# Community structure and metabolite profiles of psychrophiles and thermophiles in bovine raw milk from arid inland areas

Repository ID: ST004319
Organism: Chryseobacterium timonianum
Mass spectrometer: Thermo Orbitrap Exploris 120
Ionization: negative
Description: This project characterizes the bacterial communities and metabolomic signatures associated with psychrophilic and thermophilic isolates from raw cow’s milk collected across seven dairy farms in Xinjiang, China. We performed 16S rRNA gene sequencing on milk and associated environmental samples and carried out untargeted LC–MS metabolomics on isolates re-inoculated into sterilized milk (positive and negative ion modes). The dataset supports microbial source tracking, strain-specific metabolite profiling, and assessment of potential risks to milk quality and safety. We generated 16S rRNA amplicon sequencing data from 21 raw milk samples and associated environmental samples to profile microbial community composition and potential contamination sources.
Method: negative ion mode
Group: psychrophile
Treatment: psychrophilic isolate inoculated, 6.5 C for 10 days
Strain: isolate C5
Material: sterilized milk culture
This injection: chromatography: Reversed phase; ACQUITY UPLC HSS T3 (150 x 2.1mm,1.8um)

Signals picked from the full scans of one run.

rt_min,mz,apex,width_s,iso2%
7.22,117.9330,1.3e5,3,-
7.22,943.5688,1.3e5,6,-
7.22,826.5624,1.2e5,5,-
7.22,533.1211,1.1e5,4,-
7.23,469.3334,1.9e5,3,-
7.23,100.9262,1.4e5,3,-
7.23,903.5913,1.2e5,4,-
7.23,382.3778,1.1e5,3,-
7.23,116.9359,2.2e5,9,-
7.23,399.2761,1.8e5,1,-
7.23,816.3254,1.5e5,9,-
7.23,161.9140,1.5e5,3,-
7.23,377.3140,1.1e5,3,-
7.24,459.3527,2.0e5,4,-
7.24,472.2418,1.1e5,3,-
7.24,631.4826,2.1e5,6,-
7.24,385.2392,1.6e5,1,-
7.24,625.3284,1.5e5,8,-
7.24,895.2995,1.3e5,3,-
7.24,725.1591,1.2e5,3,-
7.24,427.2135,2.4e5,2,-
7.24,634.4739,2.4e5,2,-
7.24,822.5429,2.2e5,2,-
7.24,501.0885,1.6e5,2,-
7.24,968.6366,1.5e5,4,-
7.24,822.3714,1.3e5,6,-
7.25,213.9643,1.6e5,16,-
7.25,763.5130,1.2e5,3,-
7.25,903.5283,1.1e5,4,-
7.25,958.5953,1.8e5,17,-
7.25,187.0980,1.5e5,4,-
7.25,662.2793,1.3e5,2,-
7.26,742.6217,1.6e5,12,-
7.26,311.1694,1.4e5,5,-
7.26,511.0970,1.4e5,2,-
7.26,339.2004,1.7e5,33,-
7.26,986.7595,1.6e5,5,-
7.26,482.3344,1.3e5,5,-
7.26,641.2006,1.2e5,2,-
7.26,663.3914,1.1e5,2,-
7.27,648.4706,2.4e5,11,-
7.27,341.1745,1.9e5,1,-
7.27,297.0478,1.8e5,5,-
7.27,630.3898,1.7e5,11,-
7.27,766.5408,1.4e5,2,-
7.27,684.6156,1.4e5,7,-
7.27,744.3939,2.1e5,39,-
7.27,573.4210,1.8e5,2,-
7.27,601.5254,1.2e5,2,-
7.28,409.2454,1.7e5,3,-
7.28,743.5490,1.6e5,4,-
7.28,891.6736,1.6e5,7,-
7.28,745.6411,1.5e5,19,-
7.28,770.5255,1.5e5,7,-
7.28,713.6157,1.4e5,8,-
7.28,698.3875,1.4e5,4,-
7.28,778.3941,1.4e5,1,-
7.28,771.3926,1.3e5,4,-
7.28,409.4061,1.2e5,2,-
7.29,846.1100,1.7e5,6,-
7.29,325.2756,1.4e5,7,-
7.29,957.5334,1.3e5,5,-
7.29,632.1719,1.3e5,5,-
7.29,700.5297,1.4e5,2,-
7.30,437.2348,1.4e5,2,-
7.30,487.8898,1.3e5,7,-
7.30,773.4064,1.1e5,2,-
7.30,662.5084,2.0e5,5,-
7.30,508.3512,1.8e5,17,-
7.30,587.4367,1.6e5,2,-
7.30,959.5991,1.4e5,3,-
7.30,780.2140,1.4e5,3,-
7.30,544.2817,1.2e5,1,-
7.30,125.9292,1.1e5,5,-
7.31,327.2913,1.7e5,3,-
7.31,758.3611,1.6e5,4,-
7.31,437.2770,1.6e5,2,-
7.31,769.5768,1.5e5,3,-
7.31,647.1305,1.5e5,1,-
7.31,895.3001,1.4e5,6,-
7.31,686.4291,1.9e5,12,-
7.31,729.4397,1.8e5,2,-
7.31,707.3819,1.6e5,2,-
7.31,116.9385,1.3e5,4,-
7.32,294.1801,1.5e5,23,-
7.32,993.6521,2.1e5,2,-
7.32,776.3656,1.9e5,14,-
7.32,611.3759,1.7e5,15,-
7.32,643.4233,1.4e5,2,-
7.32,719.3555,1.3e5,3,-
7.32,588.3293,1.3e5,12,-
7.32,949.4174,1.0e5,3,-
7.33,980.6978,2.4e5,3,-
7.33,556.2827,2.0e5,1,-
7.33,762.3046,2.0e5,2,-
7.33,752.5458,1.9e5,3,-
7.33,683.5071,1.7e5,4,-
7.33,862.6630,1.6e5,4,-
7.33,793.2853,1.5e5,4,-
7.33,284.2682,1.4e5,5,-
7.33,627.3708,1.4e5,11,-
7.33,624.2600,1.3e5,4,-
7.33,887.6692,1.2e5,3,-
7.33,653.4516,2.2e5,2,-
7.33,459.3523,1.3e5,4,-
7.33,657.1942,1.0e5,3,-
7.34,626.4845,1.3e5,2,-
7.34,769.5773,1.7e5,3,-
7.34,160.9359,1.7e5,9,-
7.34,100.9262,1.5e5,7,-
7.34,713.6160,1.5e5,5,-
7.34,930.7817,1.4e5,5,-
7.34,487.8896,1.2e5,3,-
7.35,399.2761,2.0e5,3,-
7.35,961.6081,1.8e5,6,-
7.35,535.2782,1.8e5,5,-
7.35,662.2792,1.2e5,2,-
7.35,968.6381,1.1e5,4,-
7.35,409.2453,1.1e5,2,-
7.35,782.4479,1.7e5,4,-
7.35,975.7291,1.6e5,1,-
7.35,694.5438,1.1e5,1,-
7.35,824.4188,2.1e5,3,-
7.35,473.8740,1.9e5,11,-
7.35,642.4791,1.8e5,7,-
7.36,125.9292,1.4e5,2,-
7.36,646.3848,1.8e5,13,-
7.36,902.5248,1.7e5,7,-
7.36,698.5953,1.3e5,3,-
7.36,115.9211,1.1e5,2,-
7.37,901.7380,2.1e5,5,-
7.37,778.3931,1.6e5,5,-
7.37,799.5965,1.4e5,2,-
7.37,814.4354,1.4e5,3,-
7.37,265.1486,9.9e4,2,-
7.37,589.4886,1.4e5,5,-
7.37,700.5319,1.4e5,5,-
7.37,438.4409,1.3e5,8,-
7.37,766.5405,1.3e5,4,-
7.37,685.6189,1.0e5,6,-
7.38,714.3108,2.2e5,5,-
7.38,112.9860,1.5e5,2,-
7.38,903.7540,1.2e5,4,-
7.38,728.6392,1.2e5,3,-
7.38,715.5133,1.4e5,4,-
7.38,405.0899,1.2e5,3,-
7.39,521.2027,2.2e5,3,-
7.39,847.6580,1.5e5,10,-
7.39,101.9341,1.2e5,2,-
7.40,424.4254,1.7e5,6,-
7.40,777.3641,1.4e5,5,-
7.40,502.3950,2.2e5,4,-
7.40,548.2223,2.1e5,3,-
7.40,782.0978,1.9e5,3,-
7.40,523.2009,1.7e5,2,-
7.40,742.6220,1.7e5,7,-
7.40,377.2486,1.6e5,2,-
7.40,822.3716,1.5e5,4,-
7.40,949.4191,1.2e5,3,-
7.41,660.4913,2.0e5,2,-
7.41,943.5701,2.0e5,5,-
7.41,682.5128,1.9e5,7,-
7.41,723.3435,1.9e5,5,-
7.41,865.5921,1.8e5,31,-
7.41,409.4062,1.7e5,4,-
7.41,827.1628,1.7e5,4,-
7.41,959.7452,1.7e5,5,-
7.41,370.2449,1.6e5,6,-
7.41,792.2877,1.6e5,7,-
7.41,838.1934,1.4e5,5,-
7.41,802.5630,1.4e5,3,-
7.41,370.1616,1.3e5,3,-
7.41,343.8867,1.3e5,5,-
7.41,630.3898,1.3e5,2,-
7.41,669.5700,1.2e5,6,-
7.41,511.0973,1.2e5,3,-
7.41,406.3078,1.1e5,4,-
7.41,783.4491,1.6e5,7,-
7.41,721.5039,1.3e5,5,-
7.41,716.1611,1.1e5,2,-
7.42,511.3086,1.5e5,1,-
7.42,733.5046,1.2e5,3,-
7.42,769.5776,1.2e5,2,-
7.42,537.4902,1.1e5,2,-
7.42,341.3067,1.6e5,3,-
7.42,755.5599,1.5e5,2,-
7.42,710.4700,1.4e5,2,-
7.42,902.2051,1.3e5,3,-
7.42,622.1926,1.3e5,6,-
7.42,781.4890,1.2e5,3,-
7.42,297.0477,1.1e5,2,-
7.43,451.3112,1.3e5,3,-
7.44,947.4202,1.5e5,3,-
7.44,216.8612,1.7e5,2,-
7.44,858.7254,1.6e5,2,-
7.44,976.7384,1.6e5,2,-
7.44,579.0356,1.6e5,3,-
7.44,709.3268,1.3e5,7,-
7.44,735.3624,1.3e5,3,-
7.44,646.2957,1.2e5,3,-
7.44,862.5844,1.1e5,2,-
7.45,677.1986,1.8e5,2,-
7.45,693.1253,1.6e5,8,-
7.45,134.8983,1.5e5,5,-
7.45,718.0858,1.5e5,4,-
7.45,697.2539,1.1e5,3,-
7.45,961.7488,1.1e5,3,-
7.45,119.9333,9.4e4,3,-
7.45,659.3633,1.6e5,15,-
7.45,814.3386,1.5e5,6,-
7.45,409.4063,1.1e5,2,-
7.46,915.6919,2.0e5,7,-
7.46,349.2057,2.0e5,3,-
7.46,793.2860,2.0e5,4,-
7.46,631.3488,1.6e5,3,-
7.46,778.5604,1.6e5,3,-
7.46,659.1897,1.5e5,3,-
7.47,657.1935,1.6e5,5,-
